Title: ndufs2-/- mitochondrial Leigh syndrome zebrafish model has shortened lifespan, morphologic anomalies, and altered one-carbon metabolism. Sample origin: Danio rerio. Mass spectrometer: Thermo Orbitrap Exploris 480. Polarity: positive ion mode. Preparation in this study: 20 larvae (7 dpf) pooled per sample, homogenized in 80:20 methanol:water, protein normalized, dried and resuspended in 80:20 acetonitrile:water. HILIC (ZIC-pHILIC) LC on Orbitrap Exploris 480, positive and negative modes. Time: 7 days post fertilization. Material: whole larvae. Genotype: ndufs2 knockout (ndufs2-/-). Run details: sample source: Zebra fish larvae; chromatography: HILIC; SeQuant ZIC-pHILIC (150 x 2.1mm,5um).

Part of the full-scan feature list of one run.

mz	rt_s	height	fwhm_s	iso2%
98.975	583	1.5e5	14	-
1154.996	583	1.5e5	10	-
112.112	583	1.4e5	39	-
789.621	583	1.4e5	24	-
1095.448	583	1.1e5	16	-
126.022	583	1.0e5	67	-
545.960	585	1.0e6	26	-
530.989	585	4.3e5	23	-
961.578	585	2.6e5	21	-
249.080	585	2.2e5	13	-
987.417	585	1.7e5	9	-
174.076	585	1.5e5	334	-
954.656	585	1.4e5	10	-
690.946	585	1.3e5	13	-
202.074	586	2.0e5	16	-
567.971	586	1.2e5	29	-
184.065	588	5.0e5	19	-
340.082	588	1.4e5	10	-
192.051	589	2.0e5	10	-
649.933	589	1.4e5	36	-
265.112	591	5.5e5	47	-
945.990	591	2.8e5	27	-
836.050	591	1.4e5	7	-
960.827	591	1.2e5	36	-
230.248	591	1.1e5	172	-
1133.382	591	1.0e5	11	-
162.113	591	1.0e5	26	-
685.204	591	9.2e4	27	-
772.276	591	8.4e4	281	-
1120.157	592	1.3e6	10	10
744.084	592	1.2e6	13	-
1142.125	592	8.9e5	11	23
961.745	592	8.7e5	13	-
1031.533	592	8.3e5	29	-
635.130	592	5.9e5	11	-
888.073	592	4.9e5	21	-
210.080	592	4.7e5	62	-
268.133	592	4.7e5	26	-
262.051	592	4.0e5	17	-
195.123	592	3.3e5	26	-
270.149	592	2.6e5	17	-
408.108	592	2.1e5	14	-
159.113	592	1.7e5	159	-
168.077	592	1.5e5	126	-
651.107	592	1.5e5	13	-
126.103	592	1.2e5	14	-
1009.107	592	1.1e5	10	-
105.074	592	1.0e5	16	-
95.061	592	1.0e5	30	-
122.072	592	9.9e4	13	-
759.574	592	8.8e4	26	-
595.150	592	8.4e4	10	-
238.038	593	1.5e6	11	-
307.084	593	9.4e5	13	-
484.118	593	6.9e5	10	-
386.131	593	2.9e5	10	-
945.739	593	2.6e5	29	-
1031.259	593	1.8e5	17	-
538.128	593	1.6e5	9	-
887.764	593	1.3e5	13	-
169.134	593	1.2e5	281	-
309.095	593	1.1e5	20	-
613.181	593	1.1e5	10	-
888.458	595	2.7e5	11	-
613.177	595	2.3e5	11	-
124.087	595	1.5e5	169	-
83.061	595	1.5e5	223	-
1045.446	595	1.3e5	10	-
1050.179	595	1.3e5	7	-
308.082	595	9.9e4	10	-
651.116	596	8.5e5	13	13
1031.989	596	7.0e5	17	-
613.143	596	2.4e5	11	-
946.157	596	2.2e5	14	-
190.108	596	2.2e5	219	-
179.064	596	1.5e5	332	-
637.118	596	1.5e5	9	-
277.140	596	1.4e5	19	-
1164.108	596	1.1e5	9	-
176.038	596	9.7e4	9	-
399.145	596	9.4e4	11	-
315.081	598	1.8e6	17	-
161.129	598	6.3e5	20	-
888.382	598	3.7e5	23	-
556.139	598	3.2e5	10	-
316.115	598	2.9e5	10	-
657.124	598	2.7e5	13	-
331.055	598	1.9e5	16	-
673.098	598	1.9e5	11	-
333.170	598	1.2e5	16	-
224.059	598	1.0e5	10	-
281.100	598	9.2e4	27	-
334.125	598	8.8e4	14	-
170.129	599	1.5e6	71	-
176.140	599	3.0e5	16	-
274.275	599	1.1e5	100	-
144.102	599	9.1e4	20	-
404.026	601	4.7e5	11	-
195.123	601	3.0e5	44	-
292.010	601	2.9e5	10	-
